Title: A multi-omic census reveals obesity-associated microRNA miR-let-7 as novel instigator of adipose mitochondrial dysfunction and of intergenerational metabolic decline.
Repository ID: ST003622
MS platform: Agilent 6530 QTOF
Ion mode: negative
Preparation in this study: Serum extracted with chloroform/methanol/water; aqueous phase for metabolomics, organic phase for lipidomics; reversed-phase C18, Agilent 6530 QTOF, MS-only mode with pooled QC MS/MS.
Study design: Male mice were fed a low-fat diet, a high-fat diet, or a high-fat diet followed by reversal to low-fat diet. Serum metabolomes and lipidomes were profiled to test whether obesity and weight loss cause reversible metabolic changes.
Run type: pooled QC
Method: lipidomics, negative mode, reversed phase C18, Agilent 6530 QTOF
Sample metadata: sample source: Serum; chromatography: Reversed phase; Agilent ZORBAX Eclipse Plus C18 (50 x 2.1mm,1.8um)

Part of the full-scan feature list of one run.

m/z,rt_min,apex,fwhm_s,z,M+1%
747.520,4.60,5.7e3,7,-,-
537.379,4.61,8.4e3,5,1,35
943.551,4.61,3.3e3,4,-,-
461.363,4.61,2.6e3,5,1,31
861.550,4.61,8.6e4,4,1,48
709.502,4.61,5.3e3,4,1,42
627.499,4.62,6.0e4,5,1,44
717.570,4.64,2.3e3,11,-,-
968.556,4.66,9.2e3,10,-,-
909.549,4.66,2.1e4,6,1,51
830.560,4.66,2.7e3,7,1,57
885.551,4.67,1.0e6,6,1,53
885.781,4.67,8.9e4,5,1,48
1049.555,4.67,3.7e3,9,-,-
967.552,4.68,1.7e4,8,-,-
969.560,4.69,3.6e3,17,-,-
1050.559,4.69,2.3e3,10,1,42
629.513,4.69,1.9e4,6,1,44
814.559,4.71,1.6e4,17,1,49
828.546,4.71,5.1e3,6,1,49
750.528,4.71,3.0e3,6,-,-
716.564,4.72,5.8e3,12,-,-
804.583,4.72,2.4e3,6,1,58
915.599,4.74,3.4e3,5,1,55
714.551,4.75,2.5e4,7,1,45
896.562,4.77,2.8e3,16,1,57
479.373,4.78,2.3e4,8,1,32
158.976,4.78,1.2e4,11,-,-
100.934,4.78,6.3e3,11,-,-
899.565,4.78,5.7e3,9,1,48
201.036,4.78,4.4e3,25,-,-
341.112,4.78,4.3e3,9,-,-
376.101,4.78,2.4e3,9,-,-
489.376,4.79,1.2e4,9,1,29
911.565,4.79,1.2e4,7,1,46
445.199,4.79,1.1e4,100,1,25
299.006,4.79,1.1e4,18,-,-
838.559,4.79,1.0e4,14,1,53
127.001,4.79,8.3e3,9,-,-
293.177,4.79,8.1e3,10,1,19
143.992,4.79,6.5e3,9,-,-
265.148,4.79,5.9e3,9,1,19
381.009,4.79,5.8e3,19,1,18
305.215,4.79,5.7e3,9,-,-
291.199,4.79,4.9e3,9,1,18
561.378,4.79,4.8e3,7,1,35
400.146,4.79,4.6e3,9,-,-
309.175,4.79,4.5e3,7,-,-
277.184,4.79,4.3e3,9,-,-
68.996,4.79,3.9e3,16,-,-
89.025,4.79,3.4e3,9,-,-
353.203,4.79,2.9e3,9,-,-
61.989,4.79,2.9e3,9,-,-
488.379,4.79,2.8e3,9,-,-
469.028,4.79,2.7e3,19,-,-
179.056,4.79,2.6e3,9,-,-
422.132,4.79,2.6e3,9,-,-
319.230,4.79,2.5e3,9,-,-
401.137,4.79,2.5e3,9,-,-
181.072,4.79,2.5e3,10,-,-
465.308,4.79,2.3e3,37,1,44
171.028,4.81,2.2e4,9,1,7
305.023,4.81,1.6e4,21,1,11
194.989,4.81,1.4e4,13,1,6
773.533,4.81,1.1e4,8,1,50
387.026,4.81,9.2e3,19,1,10
463.012,4.81,5.1e3,9,1,17
116.972,4.81,3.1e3,9,-,-
802.559,4.81,2.4e3,7,1,54
283.033,4.81,2.3e3,7,-,-
889.569,4.86,9.9e3,7,1,20
507.367,4.86,2.4e3,13,1,30
790.560,4.93,1.8e4,8,1,45
922.577,4.93,4.3e3,9,1,54
872.565,4.93,3.0e3,9,1,49
840.576,4.95,3.4e4,9,1,50
698.557,4.95,2.5e4,7,1,45
812.550,4.95,4.1e3,7,1,52
788.588,4.95,3.2e3,7,1,54
253.217,4.95,3.1e3,33,-,-
758.578,4.96,2.6e4,7,1,47
863.564,4.96,6.8e3,7,-,-
734.533,4.96,2.4e3,8,1,50
912.574,4.96,6.5e3,8,-,-
911.565,4.99,3.8e3,6,-,-
864.575,4.99,3.3e4,7,1,53
946.578,4.99,4.5e3,7,1,57
223.020,5.04,1.9e4,24,-,-
313.079,5.04,6.2e3,5,1,29
239.059,5.05,4.0e3,4,-,-
1454.872,5.07,3.2e3,5,1,91
980.579,5.09,3.1e3,5,1,49
913.580,5.10,6.7e3,6,1,60
792.540,5.10,2.9e3,9,-,-
898.578,5.11,1.8e4,7,1,51
738.507,5.11,3.5e3,7,1,50
1574.136,5.12,7.1e3,5,1,105
820.580,5.12,2.5e3,7,-,-
846.585,5.12,5.5e3,6,1,54
802.559,5.12,4.3e3,6,1,45
